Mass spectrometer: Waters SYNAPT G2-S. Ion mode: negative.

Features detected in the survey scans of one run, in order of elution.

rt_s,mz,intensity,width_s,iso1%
348,229.143,2.6e2,56,-
348,443.861,1.5e2,20,-
353,456.162,7.7e2,28,-
353,477.129,5.9e2,33,-
353,429.134,4.8e2,20,-
353,299.185,2.2e2,21,-
356,473.194,3.8e2,61,-
361,507.142,6.9e2,17,-
361,469.123,2.4e2,45,-
364,479.147,6.3e2,28,-
364,693.191,6.1e2,28,-
364,389.248,4.3e2,28,-
364,479.186,3.2e2,32,-
369,320.148,7.3e2,32,-
369,476.148,4.3e2,28,-
369,385.216,3.6e2,25,-
373,360.178,7.3e2,20,-
373,547.206,7.1e2,36,-
376,457.235,7.6e2,32,-
376,429.189,7.3e2,37,-
376,413.171,6.2e2,45,-
381,339.175,7.2e2,36,-
381,297.168,7.2e2,62,-
381,165.091,6.5e2,28,-
381,521.227,6.3e2,28,-
381,538.225,5.8e2,15,-
381,547.168,4.7e2,40,-
381,487.209,3.3e2,32,-
385,285.167,8.2e2,45,-
385,257.173,8.0e2,36,-
385,176.027,7.8e2,69,-
385,346.164,7.4e2,69,-
385,627.323,7.1e2,29,-
385,375.197,5.8e2,37,-
385,537.147,5.6e2,28,-
385,555.231,4.9e2,42,-
385,493.200,4.6e2,52,-
389,291.119,7.1e2,20,-
389,417.170,5.9e2,28,-
389,415.228,5.5e2,57,-
